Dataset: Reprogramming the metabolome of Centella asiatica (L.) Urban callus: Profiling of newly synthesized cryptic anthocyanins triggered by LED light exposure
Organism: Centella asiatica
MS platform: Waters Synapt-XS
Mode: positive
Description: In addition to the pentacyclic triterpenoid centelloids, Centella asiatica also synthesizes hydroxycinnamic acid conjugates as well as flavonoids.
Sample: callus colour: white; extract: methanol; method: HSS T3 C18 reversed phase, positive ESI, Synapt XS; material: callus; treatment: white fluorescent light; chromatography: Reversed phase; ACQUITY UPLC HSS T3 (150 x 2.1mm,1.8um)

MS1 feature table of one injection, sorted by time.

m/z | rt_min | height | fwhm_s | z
467.161 | 7.68 | 4.8e2 | 3 | 1
642.215 | 7.68 | 4.7e2 | 2 | 1
195.084 | 7.68 | 3.8e2 | 2 | -
330.194 | 7.68 | 3.3e2 | 2 | -
217.173 | 7.69 | 5.0e2 | 3 | -
247.188 | 7.69 | 3.5e2 | 4 | -
191.010 | 7.69 | 2.2e2 | 3 | -
171.162 | 7.69 | 2.6e2 | 2 | -
392.152 | 7.69 | 1.9e2 | 3 | -
391.240 | 7.70 | 1.9e2 | 3 | -
387.208 | 7.70 | 6.0e2 | 2 | -
211.161 | 7.70 | 3.5e2 | 3 | -
387.212 | 7.71 | 4.7e2 | 2 | -
200.006 | 7.71 | 3.8e2 | 9 | -
531.204 | 7.72 | 2.6e2 | 3 | 1
354.316 | 7.72 | 2.8e2 | 2 | -
181.066 | 7.72 | 2.5e2 | 3 | -
163.054 | 7.73 | 6.1e2 | 3 | -
441.142 | 7.73 | 3.7e2 | 2 | 1
463.172 | 7.74 | 4.1e2 | 2 | -
423.128 | 7.74 | 2.2e2 | 3 | -
442.277 | 7.74 | 2.1e2 | 11 | -
401.142 | 7.74 | 6.0e2 | 6 | -
418.171 | 7.74 | 4.1e2 | 2 | -
224.148 | 7.74 | 3.4e2 | 15 | -
364.101 | 7.75 | 2.2e2 | 3 | -
441.273 | 7.75 | 6.6e2 | 13 | -
403.099 | 7.75 | 4.6e2 | 6 | -
344.215 | 7.75 | 2.9e2 | 3 | -
783.215 | 7.76 | 3.8e2 | 2 | 1
194.136 | 7.76 | 2.2e2 | 2 | -
312.219 | 7.76 | 4.9e2 | 3 | -
312.145 | 7.76 | 1.9e2 | 2 | -
225.143 | 7.76 | 2.8e2 | 3 | -
193.104 | 7.76 | 2.8e2 | 3 | -
311.101 | 7.77 | 2.7e2 | 2 | -
305.184 | 7.77 | 6.5e2 | 3 | -
392.253 | 7.77 | 2.3e2 | 3 | 1
191.012 | 7.77 | 2.3e2 | 2 | -
283.201 | 7.77 | 5.5e2 | 3 | -
280.125 | 7.77 | 2.4e2 | 3 | -
158.974 | 7.78 | 2.5e2 | 15 | -
442.272 | 7.78 | 2.1e2 | 4 | -
224.148 | 7.78 | 3.4e2 | 15 | -
247.188 | 7.79 | 4.6e2 | 4 | -
195.047 | 7.79 | 4.0e2 | 2 | -
231.071 | 7.79 | 3.4e2 | 3 | -
191.008 | 7.79 | 2.0e2 | 8 | -
465.109 | 7.80 | 2.4e2 | 3 | -
257.115 | 7.80 | 1.9e2 | 3 | -
349.179 | 7.80 | 6.6e2 | 1 | 1
384.224 | 7.80 | 2.9e2 | 3 | -
443.119 | 7.81 | 3.5e2 | 3 | -
384.229 | 7.81 | 3.8e2 | 2 | -
200.004 | 7.81 | 2.8e2 | 2 | -
457.152 | 7.81 | 2.6e2 | 2 | -
384.216 | 7.81 | 4.7e2 | 2 | 1
171.165 | 7.81 | 3.2e2 | 13 | -
463.179 | 7.81 | 2.2e2 | 2 | -
434.165 | 7.82 | 2.8e2 | 1 | -
783.230 | 7.82 | 4.8e2 | 4 | -
289.078 | 7.82 | 2.3e2 | 2 | -
467.265 | 7.82 | 2.0e2 | 3 | -
507.214 | 7.82 | 5.4e2 | 3 | 1
241.176 | 7.82 | 2.1e2 | 2 | -
502.258 | 7.83 | 6.0e2 | 2 | 1
334.166 | 7.83 | 3.1e2 | 3 | -
715.230 | 7.84 | 2.0e2 | 3 | -
280.119 | 7.84 | 3.4e2 | 8 | -
187.143 | 7.84 | 2.5e2 | 16 | -
784.235 | 7.85 | 3.0e2 | 7 | 1
715.209 | 7.85 | 2.6e2 | 3 | -
354.313 | 7.85 | 2.0e2 | 4 | -
428.251 | 7.85 | 2.8e2 | 2 | -
200.006 | 7.85 | 3.8e2 | 5 | -
672.191 | 7.85 | 3.0e2 | 2 | -
245.207 | 7.86 | 4.2e2 | 2 | -
449.150 | 7.86 | 4.0e2 | 8 | -
287.083 | 7.86 | 2.4e2 | 3 | -
238.177 | 7.86 | 5.0e2 | 3 | -
227.106 | 7.86 | 2.6e2 | 2 | -
638.223 | 7.87 | 2.7e2 | 1 | -
427.198 | 7.87 | 6.8e2 | 2 | -
525.259 | 7.87 | 4.4e2 | 3 | -
447.180 | 7.87 | 3.3e2 | 3 | -
194.136 | 7.87 | 2.5e2 | 8 | -
715.223 | 7.87 | 2.2e2 | 5 | -
638.216 | 7.88 | 3.7e2 | 1 | -
225.145 | 7.88 | 3.1e2 | 2 | -
638.194 | 7.89 | 2.6e2 | 1 | -
537.163 | 7.89 | 6.2e2 | 8 | 1
449.139 | 7.89 | 3.4e2 | 3 | -
423.130 | 7.89 | 6.4e2 | 3 | -
441.145 | 7.89 | 4.8e2 | 2 | -
191.010 | 7.90 | 2.4e2 | 7 | -
317.216 | 7.90 | 2.6e2 | 3 | -
445.202 | 7.91 | 2.4e2 | 2 | -
714.208 | 7.92 | 2.5e2 | 2 | -
398.139 | 7.92 | 2.8e2 | 2 | -
405.215 | 7.92 | 2.6e2 | 2 | -
360.156 | 7.92 | 2.3e2 | 3 | -
224.147 | 7.92 | 3.0e2 | 7 | -
442.275 | 7.92 | 2.0e2 | 3 | -
398.144 | 7.93 | 3.3e2 | 2 | -
575.154 | 7.93 | 3.4e2 | 2 | -
158.018 | 7.93 | 1.9e2 | 4 | -
221.102 | 7.93 | 2.8e2 | 3 | -
300.179 | 7.94 | 3.0e2 | 3 | -
305.092 | 7.94 | 5.0e2 | 3 | -
224.148 | 7.94 | 3.6e2 | 5 | -
405.166 | 7.95 | 2.6e2 | 3 | -
387.156 | 7.95 | 3.1e2 | 2 | -
400.213 | 7.95 | 2.4e2 | 3 | -
247.186 | 7.95 | 2.4e2 | 6 | -
405.175 | 7.95 | 3.4e2 | 2 | -
400.222 | 7.95 | 2.2e2 | 1 | -
263.167 | 7.95 | 2.1e2 | 2 | -
277.144 | 7.96 | 6.2e2 | 2 | -
288.123 | 7.96 | 2.0e2 | 2 | -
284.120 | 7.96 | 3.9e2 | 3 | -
280.117 | 7.96 | 2.4e2 | 2 | -
516.258 | 7.97 | 5.2e2 | 3 | -
245.208 | 7.97 | 4.6e2 | 2 | -
517.252 | 7.97 | 1.9e2 | 2 | -
231.133 | 7.97 | 6.4e2 | 3 | -
251.159 | 7.97 | 2.4e2 | 2 | -
473.151 | 7.98 | 4.8e2 | 2 | -
443.243 | 7.98 | 4.0e2 | 2 | -
429.214 | 7.98 | 2.0e2 | 2 | -
441.271 | 7.98 | 3.2e2 | 8 | -
411.142 | 7.98 | 2.2e2 | 1 | -
354.320 | 7.98 | 2.0e2 | 2 | -
324.221 | 7.99 | 2.3e2 | 3 | -
367.193 | 7.99 | 2.7e2 | 3 | -
247.190 | 7.99 | 2.4e2 | 2 | -
305.176 | 8.00 | 5.4e2 | 2 | -
354.315 | 8.00 | 2.4e2 | 1 | -
301.095 | 8.00 | 2.1e2 | 4 | -
389.178 | 8.00 | 1.9e2 | 3 | -
200.006 | 8.00 | 4.4e2 | 23 | -
268.187 | 8.00 | 3.9e2 | 3 | -
300.180 | 8.00 | 3.1e2 | 3 | -
268.190 | 8.01 | 4.2e2 | 2 | -
493.179 | 8.01 | 3.9e2 | 6 | -
280.123 | 8.01 | 2.7e2 | 2 | -
291.159 | 8.01 | 4.1e2 | 3 | -
248.133 | 8.01 | 3.2e2 | 3 | -
440.160 | 8.01 | 2.4e2 | 2 | -
191.013 | 8.01 | 2.3e2 | 1 | -
163.053 | 8.03 | 2.1e2 | 3 | -
337.122 | 8.03 | 4.9e2 | 3 | -
449.145 | 8.03 | 3.0e2 | 2 | 1
191.011 | 8.03 | 2.3e2 | 6 | -
422.240 | 8.04 | 4.2e2 | 5 | 1
158.975 | 8.04 | 2.3e2 | 13 | -
247.187 | 8.04 | 2.5e2 | 4 | -
272.138 | 8.05 | 6.2e2 | 2 | 1
449.152 | 8.05 | 2.3e2 | 1 | -
354.318 | 8.05 | 2.4e2 | 4 | -
195.133 | 8.06 | 3.2e2 | 2 | -
280.123 | 8.06 | 2.6e2 | 3 | -
553.175 | 8.06 | 4.9e2 | 2 | -
553.347 | 8.06 | 2.6e2 | 3 | -
409.147 | 8.07 | 2.4e2 | 3 | -
404.192 | 8.08 | 4.3e2 | 2 | -
411.128 | 8.08 | 3.6e2 | 7 | -
366.318 | 8.09 | 2.1e2 | 3 | -
433.164 | 8.09 | 3.6e2 | 3 | -
187.145 | 8.09 | 2.1e2 | 7 | -
366.312 | 8.10 | 2.1e2 | 3 | -
194.136 | 8.10 | 2.0e2 | 11 | -
425.235 | 8.11 | 3.1e2 | 4 | -
575.144 | 8.11 | 2.4e2 | 1 | -
305.127 | 8.12 | 2.9e2 | 3 | -
389.241 | 8.12 | 1.9e2 | 2 | -
539.167 | 8.12 | 2.7e2 | 3 | -
554.172 | 8.13 | 4.3e2 | 3 | -
1069.284 | 8.13 | 4.2e2 | 4 | 1
535.417 | 8.14 | 2.7e2 | 3 | -
354.319 | 8.14 | 2.0e2 | 3 | -
288.088 | 8.14 | 2.0e2 | 3 | -
575.153 | 8.15 | 2.4e2 | 3 | 1
177.072 | 8.15 | 3.8e2 | 4 | -
539.159 | 8.15 | 2.8e2 | 2 | -
1069.307 | 8.16 | 3.2e2 | 4 | -
1070.324 | 8.16 | 2.1e2 | 2 | 1
311.124 | 8.16 | 2.8e2 | 2 | 1
420.225 | 8.19 | 4.0e2 | 2 | -
223.116 | 8.19 | 2.9e2 | 2 | -
425.183 | 8.19 | 2.3e2 | 3 | -
354.314 | 8.19 | 2.1e2 | 3 | -
534.164 | 8.20 | 2.3e2 | 2 | -
205.105 | 8.20 | 2.0e2 | 1 | -
339.136 | 8.20 | 5.3e2 | 3 | -
354.235 | 8.21 | 4.1e2 | 2 | -
191.010 | 8.21 | 2.4e2 | 4 | -
252.110 | 8.21 | 3.9e2 | 3 | -
517.178 | 8.21 | 3.4e2 | 3 | -
355.137 | 8.22 | 5.1e2 | 2 | -
334.121 | 8.22 | 4.8e2 | 3 | -
163.053 | 8.23 | 3.3e2 | 5 | -
451.126 | 8.23 | 2.0e2 | 3 | -
327.227 | 8.23 | 3.2e2 | 3 | -
519.163 | 8.23 | 3.0e2 | 3 | -
280.120 | 8.24 | 2.7e2 | 3 | -
181.114 | 8.24 | 6.5e2 | 2 | -
349.216 | 8.24 | 4.5e2 | 3 | -
354.313 | 8.24 | 2.8e2 | 2 | -
420.237 | 8.24 | 2.3e2 | 1 | -
535.230 | 8.24 | 1.9e2 | 1 | -
425.241 | 8.24 | 6.0e2 | 3 | 1
263.162 | 8.24 | 2.3e2 | 3 | -
447.224 | 8.24 | 1.9e2 | 3 | -
511.189 | 8.25 | 6.5e2 | 3 | 1
471.191 | 8.25 | 1.9e2 | 2 | -
724.225 | 8.25 | 4.0e2 | 3 | -
349.157 | 8.25 | 3.2e2 | 2 | -
457.217 | 8.25 | 2.1e2 | 2 | -
435.167 | 8.25 | 2.0e2 | 2 | -
457.210 | 8.26 | 2.2e2 | 2 | -
724.205 | 8.26 | 3.9e2 | 2 | 1
453.177 | 8.26 | 2.2e2 | 3 | -
265.131 | 8.26 | 2.0e2 | 1 | -
224.153 | 8.27 | 2.7e2 | 2 | -
247.189 | 8.27 | 2.8e2 | 6 | -
187.143 | 8.27 | 2.3e2 | 10 | -
158.976 | 8.28 | 2.0e2 | 3 | -
405.206 | 8.29 | 3.3e2 | 2 | -
224.148 | 8.29 | 3.5e2 | 15 | -
624.352 | 8.29 | 1.9e2 | 3 | -
324.222 | 8.29 | 2.3e2 | 2 | -
497.148 | 8.30 | 3.6e2 | 3 | -
161.073 | 8.30 | 3.3e2 | 2 | -
448.174 | 8.30 | 2.5e2 | 2 | -
425.240 | 8.31 | 6.2e2 | 2 | 1
394.147 | 8.32 | 4.1e2 | 3 | 1
425.232 | 8.32 | 5.8e2 | 4 | -
477.239 | 8.32 | 5.8e2 | 2 | -
467.198 | 8.32 | 5.5e2 | 3 | 1
389.189 | 8.32 | 5.0e2 | 3 | -
447.217 | 8.32 | 1.9e2 | 2 | -
275.123 | 8.32 | 1.9e2 | 3 | -
467.189 | 8.33 | 4.4e2 | 3 | 1
393.186 | 8.33 | 3.6e2 | 2 | 1
306.137 | 8.33 | 3.0e2 | 2 | -
724.219 | 8.33 | 4.1e2 | 4 | 1
394.140 | 8.33 | 3.0e2 | 1 | -
171.115 | 8.33 | 4.0e2 | 15 | -
340.190 | 8.33 | 2.5e2 | 3 | -
537.157 | 8.34 | 5.3e2 | 4 | -
354.314 | 8.34 | 2.5e2 | 6 | -
377.175 | 8.34 | 2.3e2 | 2 | -
340.183 | 8.35 | 3.0e2 | 3 | -
553.163 | 8.35 | 4.1e2 | 3 | -
200.007 | 8.35 | 4.1e2 | 11 | -
377.184 | 8.35 | 2.6e2 | 2 | -
280.122 | 8.35 | 2.4e2 | 2 | -
429.140 | 8.35 | 4.3e2 | 3 | 1
553.169 | 8.35 | 3.6e2 | 3 | 1
481.182 | 8.35 | 3.1e2 | 1 | -
194.134 | 8.35 | 2.2e2 | 5 | -
457.206 | 8.36 | 2.1e2 | 7 | -
218.122 | 8.36 | 2.6e2 | 2 | -
585.187 | 8.36 | 2.4e2 | 2 | 1
585.199 | 8.37 | 2.5e2 | 2 | -
470.346 | 8.37 | 2.4e2 | 3 | -
470.327 | 8.37 | 2.2e2 | 2 | -
457.214 | 8.37 | 2.1e2 | 2 | -
347.181 | 8.37 | 4.4e2 | 3 | 1
525.201 | 8.37 | 3.9e2 | 3 | 1
390.237 | 8.37 | 2.2e2 | 3 | -
490.241 | 8.38 | 2.1e2 | 3 | -
280.117 | 8.38 | 2.7e2 | 6 | -
481.174 | 8.38 | 2.5e2 | 2 | -
465.145 | 8.38 | 1.9e2 | 2 | -
247.189 | 8.39 | 3.1e2 | 6 | -
194.139 | 8.39 | 2.1e2 | 2 | -
489.253 | 8.39 | 2.6e2 | 2 | -
354.177 | 8.40 | 3.5e2 | 2 | -
354.316 | 8.40 | 3.2e2 | 4 | -
741.302 | 8.40 | 2.4e2 | 5 | -
261.146 | 8.41 | 2.6e2 | 3 | -
191.010 | 8.42 | 2.3e2 | 10 | -
324.139 | 8.42 | 2.0e2 | 3 | -
209.110 | 8.42 | 1.9e2 | 1 | -
441.142 | 8.44 | 4.4e2 | 3 | 1
171.164 | 8.45 | 3.3e2 | 57 | -
181.148 | 8.45 | 2.1e2 | 2 | -
395.177 | 8.45 | 3.6e2 | 2 | -
243.157 | 8.45 | 3.1e2 | 3 | -
227.155 | 8.45 | 2.2e2 | 2 | -
354.311 | 8.46 | 2.4e2 | 3 | -
247.192 | 8.46 | 2.7e2 | 2 | -
837.234 | 8.47 | 1.9e2 | 2 | 1
405.056 | 8.47 | 2.0e2 | 3 | -
406.152 | 8.48 | 4.0e2 | 2 | -
357.727 | 8.48 | 2.3e2 | 1 | -
279.193 | 8.48 | 4.1e2 | 3 | -
222.098 | 8.48 | 2.0e2 | 2 | -
430.114 | 8.49 | 3.4e2 | 3 | -
727.237 | 8.49 | 4.1e2 | 2 | 1
181.149 | 8.50 | 3.2e2 | 3 | -
607.196 | 8.50 | 2.0e2 | 3 | 2
227.157 | 8.50 | 3.2e2 | 2 | -
463.211 | 8.51 | 2.8e2 | 3 | -
227.160 | 8.51 | 2.7e2 | 3 | -
247.189 | 8.51 | 3.4e2 | 7 | -
398.211 | 8.51 | 3.4e2 | 3 | -
171.118 | 8.51 | 2.6e2 | 3 | -
403.155 | 8.52 | 3.6e2 | 2 | -
403.164 | 8.52 | 3.2e2 | 2 | -
183.109 | 8.52 | 6.2e2 | 2 | -
822.279 | 8.52 | 2.3e2 | 3 | 1
527.223 | 8.53 | 3.1e2 | 4 | -
586.192 | 8.53 | 2.0e2 | 3 | -
673.287 | 8.53 | 3.0e2 | 2 | 1
287.080 | 8.53 | 2.4e2 | 2 | -
465.298 | 8.53 | 2.0e2 | 2 | -
673.298 | 8.54 | 2.4e2 | 2 | -
471.188 | 8.54 | 2.3e2 | 4 | -
537.168 | 8.54 | 2.0e2 | 3 | -
314.234 | 8.54 | 2.4e2 | 1 | -
405.206 | 8.54 | 2.4e2 | 1 | -
446.206 | 8.55 | 5.4e2 | 3 | -
451.162 | 8.55 | 3.9e2 | 3 | -
163.091 | 8.55 | 2.2e2 | 2 | -
174.144 | 8.55 | 2.1e2 | 8 | -
403.158 | 8.55 | 1.9e2 | 2 | -
191.011 | 8.55 | 2.5e2 | 3 | -
820.264 | 8.55 | 2.1e2 | 3 | -
446.199 | 8.57 | 2.8e2 | 1 | -
549.248 | 8.57 | 1.9e2 | 2 | -
231.191 | 8.58 | 2.9e2 | 1 | -
404.193 | 8.58 | 2.6e2 | 2 | -
550.245 | 8.58 | 2.0e2 | 2 | -
409.146 | 8.58 | 2.6e2 | 2 | -
354.312 | 8.58 | 2.4e2 | 3 | -
227.166 | 8.59 | 2.4e2 | 2 | -
280.122 | 8.59 | 2.3e2 | 3 | -
210.147 | 8.59 | 2.0e2 | 2 | -
177.071 | 8.59 | 6.3e2 | 3 | -
191.014 | 8.59 | 2.5e2 | 3 | -
341.192 | 8.59 | 2.5e2 | 3 | -
317.168 | 8.60 | 2.1e2 | 2 | -
194.140 | 8.60 | 2.1e2 | 3 | -
249.083 | 8.60 | 3.4e2 | 2 | -
187.144 | 8.60 | 2.6e2 | 19 | -
330.230 | 8.60 | 2.2e2 | 2 | -
222.092 | 8.60 | 2.0e2 | 2 | -
183.130 | 8.60 | 1.9e2 | 2 | -
290.107 | 8.61 | 2.1e2 | 3 | -
388.288 | 8.61 | 6.2e2 | 2 | 1
305.148 | 8.61 | 3.4e2 | 2 | -
290.114 | 8.61 | 2.7e2 | 3 | -
390.175 | 8.62 | 5.9e2 | 3 | -
393.243 | 8.62 | 3.6e2 | 2 | -
373.153 | 8.62 | 2.6e2 | 2 | -
552.180 | 8.62 | 2.2e2 | 5 | -
575.227 | 8.62 | 2.2e2 | 2 | -
396.135 | 8.62 | 2.0e2 | 3 | -
408.225 | 8.62 | 2.0e2 | 1 | -
640.277 | 8.62 | 3.6e2 | 2 | -
181.150 | 8.62 | 3.1e2 | 4 | -
645.236 | 8.62 | 2.9e2 | 2 | -
373.144 | 8.62 | 2.7e2 | 2 | -
679.233 | 8.62 | 2.0e2 | 2 | 1
280.125 | 8.63 | 2.2e2 | 2 | -
238.129 | 8.63 | 3.0e2 | 3 | -
227.158 | 8.63 | 2.9e2 | 4 | -
646.259 | 8.63 | 2.8e2 | 3 | -
481.226 | 8.63 | 2.8e2 | 1 | -
280.119 | 8.63 | 2.7e2 | 4 | -
337.121 | 8.63 | 2.4e2 | 2 | -
475.199 | 8.63 | 2.6e2 | 2 | -
354.317 | 8.63 | 2.5e2 | 3 | -
738.242 | 8.64 | 3.5e2 | 3 | 1
536.172 | 8.64 | 3.0e2 | 2 | -
436.167 | 8.64 | 2.4e2 | 3 | -
580.201 | 8.64 | 3.2e2 | 3 | -
455.266 | 8.64 | 2.8e2 | 1 | -
646.287 | 8.64 | 2.5e2 | 3 | -
153.141 | 8.64 | 2.2e2 | 3 | -
360.241 | 8.64 | 1.9e2 | 2 | -
580.190 | 8.65 | 4.4e2 | 4 | -
506.208 | 8.65 | 2.0e2 | 2 | -
421.146 | 8.65 | 6.8e2 | 3 | 1
282.159 | 8.65 | 5.6e2 | 2 | -
199.197 | 8.65 | 1.9e2 | 1 | -
243.134 | 8.66 | 5.4e2 | 3 | -
265.598 | 8.66 | 2.3e2 | 3 | -
407.109 | 8.66 | 4.4e2 | 2 | -
204.084 | 8.66 | 3.8e2 | 3 | -
195.083 | 8.66 | 3.2e2 | 3 | -
432.167 | 8.67 | 3.7e2 | 3 | -
581.193 | 8.67 | 3.7e2 | 2 | -
723.202 | 8.67 | 3.0e2 | 3 | 1
368.140 | 8.67 | 2.2e2 | 1 | -
392.138 | 8.67 | 4.1e2 | 3 | -
409.143 | 8.68 | 3.0e2 | 3 | -
280.123 | 8.68 | 2.7e2 | 2 | -
